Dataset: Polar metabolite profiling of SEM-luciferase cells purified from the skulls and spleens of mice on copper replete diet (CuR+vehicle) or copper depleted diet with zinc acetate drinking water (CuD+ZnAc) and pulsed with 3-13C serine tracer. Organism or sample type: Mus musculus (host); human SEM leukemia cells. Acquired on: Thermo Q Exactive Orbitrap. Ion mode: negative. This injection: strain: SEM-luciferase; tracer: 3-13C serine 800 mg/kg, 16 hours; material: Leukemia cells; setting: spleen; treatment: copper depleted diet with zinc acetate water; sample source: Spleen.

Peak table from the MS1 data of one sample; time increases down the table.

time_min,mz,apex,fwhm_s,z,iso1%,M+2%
0.30,181.015,6.8e4,25,-,-,-
0.30,248.582,5.8e4,13,-,-,-
0.40,232.925,1.0e5,46,-,-,-
0.40,396.971,6.9e4,11,-,-,-
0.46,235.135,5.8e4,15,-,-,-
0.48,228.013,7.4e4,19,-,-,-
0.48,120.999,6.0e4,8,-,-,-
0.49,334.897,2.4e5,95,-,-,-
0.53,400.869,1.8e5,91,-,-,-
0.53,365.996,1.7e5,90,-,-,-
0.55,175.025,3.0e6,152,-,-,-
0.55,155.001,1.2e5,11,-,-,-
0.57,209.003,7.7e4,36,-,-,-
0.57,235.171,6.6e4,16,-,-,-
0.57,287.223,6.4e4,29,-,-,-
0.57,474.287,6.2e4,8,-,-,-
0.57,141.020,5.9e4,9,-,-,-
0.61,440.862,8.2e4,74,-,-,-
0.61,334.313,6.3e4,25,-,-,-
0.63,311.188,6.2e4,37,-,-,-
0.67,135.945,2.8e6,39,-,-,-
0.67,163.063,2.5e5,6,-,-,-
0.67,198.079,8.7e4,6,-,-,-
0.67,162.068,8.2e4,13,-,-,-
0.67,94.984,7.8e4,5,-,-,-
0.67,111.057,6.9e4,36,-,-,-
0.75,124.023,7.2e4,35,-,-,-
0.75,794.560,6.2e4,40,-,-,-
0.75,243.124,6.2e4,28,-,-,-
0.75,295.156,6.0e4,12,-,-,-
0.79,140.978,3.2e5,99,-,-,-
0.79,342.200,6.5e4,11,-,-,-
0.81,114.936,2.4e5,12,-,-,-
0.81,143.035,5.8e4,23,-,-,-
0.83,141.938,6.4e4,22,-,-,-
0.83,149.098,6.1e4,35,-,-,-
0.85,135.945,3.0e6,14,-,-,-
0.88,114.936,2.1e5,7,-,-,-
0.90,132.057,4.1e5,6,-,-,-
0.90,107.037,3.3e5,5,-,-,-
0.90,121.052,2.3e5,7,-,-,-
0.90,202.073,1.3e5,6,-,-,-
0.90,122.036,1.2e5,14,-,-,-
0.90,130.041,1.1e5,19,-,-,-
0.90,133.052,1.1e5,7,-,-,-
0.90,118.041,9.0e4,44,-,-,-
0.90,198.079,8.9e4,9,-,-,-
0.90,216.090,7.3e4,8,-,-,-
0.94,109.077,6.0e4,13,-,-,-
0.98,243.124,6.6e4,18,-,-,-
0.98,214.182,6.3e4,11,-,-,-
1.00,114.936,2.5e5,8,-,-,-
1.00,291.027,6.0e4,21,-,-,-
1.02,125.900,2.2e5,14,-,-,-
1.04,177.041,7.4e4,20,-,-,-
1.04,211.135,6.2e4,33,-,-,-
1.04,254.250,6.0e4,12,-,-,-
1.04,113.061,5.9e4,12,-,-,-
1.06,122.968,1.0e6,96,-,-,-
1.06,228.932,6.8e5,98,-,-,-
1.06,94.978,1.0e5,44,-,-,-
1.06,295.156,6.6e4,12,-,-,-
1.06,327.219,6.0e4,12,-,-,-
1.08,100.986,2.1e6,76,-,-,-
1.08,294.904,2.5e5,95,-,-,-
1.08,229.995,7.5e4,49,-,-,-
1.08,423.184,7.3e4,13,-,-,-
1.10,188.940,5.1e5,87,-,-,-
1.10,366.303,8.7e4,81,-,-,-
1.10,269.959,7.2e4,54,-,-,-
1.10,194.953,6.0e4,15,-,-,-
1.12,213.013,1.4e5,46,-,-,-
1.12,150.020,7.7e4,20,-,-,-
1.12,143.035,7.5e4,5,-,-,-
1.12,235.171,6.8e4,46,-,-,-
1.12,311.188,6.0e4,20,-,-,-
1.14,108.022,7.0e4,11,-,-,-
1.14,178.015,5.9e4,54,-,-,-
1.14,295.229,5.8e4,15,-,-,-
1.16,144.976,2.3e5,94,-,-,-
1.16,171.961,1.2e5,77,-,-,-
1.16,232.925,1.1e5,12,-,-,-
1.16,168.009,1.1e5,48,-,-,-
1.16,333.020,6.1e4,8,-,-,-
1.16,255.124,6.0e4,35,-,-,-
1.18,160.950,8.0e4,77,-,-,-
1.18,169.124,6.4e4,39,-,-,-
1.18,194.940,6.4e4,13,-,-,-
1.22,125.900,2.3e5,25,-,-,-
1.22,365.178,9.1e4,54,-,-,-
1.22,177.092,8.2e4,67,-,-,-
1.22,367.232,6.1e4,23,-,-,-
1.22,194.046,5.9e4,12,-,-,-
1.22,277.925,5.8e4,19,-,-,-
1.24,286.920,9.8e4,89,-,-,-
1.24,200.174,8.6e4,60,-,-,-
1.24,351.162,8.2e4,63,-,-,-
1.24,224.057,7.4e4,52,-,-,-
1.24,179.072,7.0e4,49,-,-,-
1.24,124.004,6.8e4,44,-,-,-
1.24,208.986,6.5e4,18,-,-,-
1.26,132.057,4.5e5,8,-,-,-
1.26,107.036,3.0e5,9,-,-,-
1.26,114.936,2.7e5,13,-,-,-
1.26,163.063,2.6e5,7,-,-,-
1.26,138.942,1.8e5,90,-,-,-
1.26,203.987,8.4e4,46,-,-,-
1.26,197.083,8.2e4,23,-,-,-
1.26,185.969,8.1e4,11,-,-,-
1.26,92.026,8.0e4,44,-,-,-
1.26,214.072,7.8e4,12,-,-,-
1.26,202.073,7.0e4,6,-,-,-
1.26,194.083,6.8e4,42,-,-,-
1.26,243.124,6.6e4,26,-,-,-
1.26,221.119,6.6e4,16,-,-,-
1.26,126.986,6.6e4,20,-,-,-
1.27,166.958,3.7e5,94,-,-,-
1.27,184.968,2.6e5,92,-,-,-
1.27,209.003,8.7e4,44,-,-,-
1.29,145.984,1.3e5,49,-,-,-
1.29,240.161,6.2e4,22,-,-,-
1.33,351.013,2.7e5,85,-,-,-
1.33,135.971,2.5e5,92,-,-,-
1.33,297.884,1.5e5,92,-,-,-
1.33,153.020,1.3e5,64,-,-,-
1.33,213.114,7.7e4,48,-,-,-
1.33,154.051,6.1e4,26,-,-,-
1.35,241.145,1.2e5,47,-,-,-
1.35,248.582,8.9e4,50,-,-,-
1.35,311.188,7.5e4,21,-,-,-
1.37,223.135,7.2e4,9,-,-,-
1.37,141.938,6.0e4,30,-,-,-
1.37,269.140,5.9e4,6,-,-,-
1.39,106.041,2.1e6,8,-,-,-
1.39,159.068,4.8e5,7,-,-,-
1.39,121.052,4.5e5,8,-,-,-
1.39,163.063,4.2e5,12,-,-,-
1.39,157.052,3.8e5,8,-,-,-
1.39,134.036,3.5e5,8,-,-,-
1.39,136.052,2.8e5,8,-,-,-
1.39,120.057,2.7e5,11,-,-,-
1.39,114.936,2.7e5,13,-,-,-
1.39,130.041,2.7e5,14,-,-,-
1.39,173.083,2.6e5,8,-,-,-
1.39,201.078,1.9e5,15,-,-,-
1.39,185.083,1.6e5,30,-,-,-
1.39,196.063,1.3e5,12,-,-,-
1.39,217.073,8.6e4,12,-,-,-
1.39,256.156,8.2e4,84,-,-,-
1.39,185.046,7.2e4,12,-,-,-
1.41,162.960,1.1e6,91,-,-,-
1.41,167.018,1.9e5,63,-,-,-
1.41,178.934,1.1e5,83,-,-,-
1.41,417.212,7.3e4,9,-,-,-
1.41,275.004,7.2e4,30,-,-,-
1.41,259.037,6.6e4,21,-,-,-
1.41,264.160,6.2e4,15,-,-,-
1.43,184.992,8.2e4,76,-,-,-
1.45,132.057,1.1e6,8,-,-,-
1.45,171.068,5.4e5,8,-,-,-
1.45,145.052,5.0e5,8,-,-,-
1.45,148.052,4.8e5,8,-,-,-
1.45,204.914,3.4e5,87,-,-,-
1.45,175.063,3.2e5,8,-,-,-
1.45,198.079,2.8e5,11,-,-,-
1.45,122.036,2.3e5,13,-,-,-
1.45,244.906,2.1e5,91,-,-,-
1.45,150.068,2.1e5,18,-,-,-
1.45,105.046,1.7e5,34,-,-,-
1.45,108.021,1.3e5,12,-,-,-
1.45,227.093,1.2e5,44,-,-,-
1.45,184.062,1.0e5,42,-,-,-
1.45,161.046,9.9e4,30,-,-,-
1.45,155.072,9.7e4,50,-,-,-
1.45,138.068,8.8e4,18,-,-,-
1.45,206.047,7.4e4,50,-,-,-
1.47,215.093,1.1e5,58,-,-,-
1.47,220.937,8.1e4,71,-,-,-
1.47,364.360,7.2e4,11,-,-,-
1.47,291.009,5.9e4,9,-,-,-
1.49,395.152,8.8e4,78,-,-,-
1.49,257.140,8.0e4,83,-,-,-
1.49,168.031,7.2e4,40,-,-,-
1.49,229.109,6.6e4,19,-,-,-
1.49,208.016,6.6e4,11,-,-,-
1.51,125.900,1.9e5,16,-,-,-
1.51,123.057,1.6e5,40,-,-,-
1.51,82.030,1.3e5,48,-,-,-
1.51,255.197,8.9e4,20,-,-,-
1.51,178.015,6.2e4,7,-,-,-
1.53,134.973,1.2e5,53,-,-,-
1.53,236.998,1.2e5,64,-,-,-
1.53,353.327,7.4e4,51,-,-,-
1.53,849.611,6.8e4,28,-,-,-
1.53,113.061,6.1e4,6,-,-,-
1.55,269.132,1.1e6,47,1,15,-
1.55,309.154,2.4e5,13,-,-,-
1.55,163.063,2.3e5,5,-,-,-
1.55,295.138,2.3e5,8,-,-,-
1.55,228.161,2.2e5,46,-,-,-
